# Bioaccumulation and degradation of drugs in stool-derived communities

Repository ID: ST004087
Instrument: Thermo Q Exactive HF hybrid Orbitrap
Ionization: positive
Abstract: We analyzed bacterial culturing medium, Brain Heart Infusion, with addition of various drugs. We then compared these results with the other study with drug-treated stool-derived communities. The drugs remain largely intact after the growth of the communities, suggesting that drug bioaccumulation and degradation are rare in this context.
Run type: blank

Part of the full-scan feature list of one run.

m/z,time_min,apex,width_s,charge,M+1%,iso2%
356.2796,1.90,5.1e4,2,-,-,-
125.9724,1.90,4.7e4,4,-,-,-
88.0761,1.91,8.1e5,33,-,-,-
319.8886,1.91,6.4e4,24,-,-,-
141.0911,1.91,4.9e4,4,-,-,-
146.0600,1.91,4.0e4,5,-,-,-
300.2020,1.91,3.7e4,3,-,-,-
60.0580,1.91,6.6e5,2,-,-,-
89.0601,1.91,5.8e5,126,-,-,-
77.0395,1.91,1.7e5,3,-,-,-
198.1601,1.91,7.7e4,7,-,-,-
101.1157,1.91,6.2e4,3,-,-,-
161.9696,1.91,5.8e4,5,-,-,-
113.0600,1.91,5.6e4,2,-,-,-
322.8831,1.91,4.8e4,5,-,-,-
66.1159,1.92,7.9e5,2,-,-,-
84.1264,1.92,4.2e5,3,-,-,-
232.9968,1.92,3.7e5,2,-,-,-
143.1853,1.92,3.0e5,2,-,-,-
86.1296,1.92,1.9e5,3,-,-,-
214.1054,1.92,1.5e5,8,-,-,-
222.9680,1.92,1.4e5,2,-,-,-
214.0700,1.92,1.3e5,4,-,-,-
73.0653,1.92,7.2e4,16,-,-,-
139.0867,1.92,6.6e4,14,-,-,-
361.9078,1.92,6.1e4,17,-,-,-
163.1239,1.92,5.3e4,5,-,-,-
229.1548,1.92,4.2e4,5,-,-,-
171.0280,1.93,2.0e5,2,-,-,-
90.0666,1.93,1.4e5,2,-,-,-
287.9801,1.93,1.2e5,40,-,-,-
121.0843,1.93,7.3e4,14,-,-,-
110.0180,1.93,7.3e4,3,-,-,-
221.1385,1.93,6.0e4,2,-,-,-
69.0704,1.93,4.4e4,6,-,-,-
142.9964,1.93,4.3e4,2,-,-,-
76.0762,1.94,3.4e5,3,-,-,-
77.0395,1.94,1.6e5,5,-,-,-
99.0140,1.94,7.8e4,9,-,-,-
184.1446,1.94,7.2e4,7,-,-,-
124.0963,1.94,5.8e4,5,-,-,-
371.1966,1.94,5.5e4,4,-,-,-
139.9958,1.94,5.2e4,9,-,-,-
87.0921,1.94,1.4e5,9,-,-,-
221.1536,1.94,5.6e4,21,-,-,-
286.2488,1.94,4.6e4,4,-,-,-
126.0914,1.94,3.9e4,3,-,-,-
60.0580,1.95,7.5e5,4,-,-,-
184.1081,1.95,8.8e4,12,-,-,-
171.1379,1.95,4.7e4,4,-,-,-
196.1615,1.96,9.5e4,3,-,-,-
112.0182,1.96,6.9e4,3,-,-,-
140.1070,1.96,4.9e4,3,-,-,-
336.3106,1.96,4.4e4,5,-,-,-
79.0088,1.96,4.3e4,31,-,-,-
196.0479,1.96,3.5e4,4,-,-,-
200.0117,1.96,9.8e4,9,-,-,-
143.1180,1.96,5.1e4,6,-,-,-
251.1279,1.96,5.0e4,6,-,-,-
198.1490,1.96,4.7e4,4,-,-,-
148.0968,1.96,4.5e4,6,-,-,-
207.1591,1.96,3.8e4,2,-,-,-
179.0353,1.97,1.7e5,3,-,-,-
142.0040,1.97,6.3e4,18,-,-,-
102.0665,1.97,6.3e4,13,-,-,-
108.0739,1.97,6.0e4,32,-,-,-
158.9852,1.97,5.9e4,3,-,-,-
310.2224,1.97,5.2e4,3,-,-,-
199.1079,1.97,4.8e4,3,-,-,-
317.8898,1.97,4.2e4,5,-,-,-
264.8732,1.97,4.2e4,4,-,-,-
252.2071,1.97,3.9e4,2,-,-,-
137.0710,1.97,3.7e4,8,-,-,-
254.2228,1.98,2.9e5,10,-,-,-
721.5069,1.98,1.5e5,6,-,-,-
442.4005,1.98,1.3e5,7,-,-,-
272.1428,1.98,9.7e4,23,-,-,-
152.0474,1.98,8.0e4,7,-,-,-
191.1283,1.98,6.3e4,7,-,-,-
397.7928,1.98,6.2e4,7,-,-,-
385.3507,1.98,6.2e4,7,-,-,-
95.9738,1.98,6.1e4,9,-,-,-
595.5882,1.98,5.7e4,2,-,-,-
184.1809,1.98,5.6e4,11,-,-,-
212.1183,1.98,4.9e4,4,-,-,-
214.9708,1.98,4.7e4,35,-,-,-
90.0917,1.98,4.9e5,3,-,-,-
139.0503,1.98,1.5e5,13,-,-,-
354.7690,1.98,5.4e4,20,-,-,-
199.1694,1.98,5.4e4,24,-,-,-
221.1384,1.98,4.7e4,5,-,-,-
140.0707,1.98,4.7e4,11,-,-,-
228.0075,1.98,4.6e4,9,-,-,-
304.8920,1.98,4.6e4,7,-,-,-
340.1551,1.99,2.0e5,2,-,-,-
376.2119,1.99,1.6e5,2,-,-,-
196.1594,1.99,1.0e5,4,-,-,-
135.1290,1.99,1.0e5,2,-,-,-
185.1648,1.99,8.5e4,3,-,-,-
156.1132,1.99,7.7e4,3,-,-,-
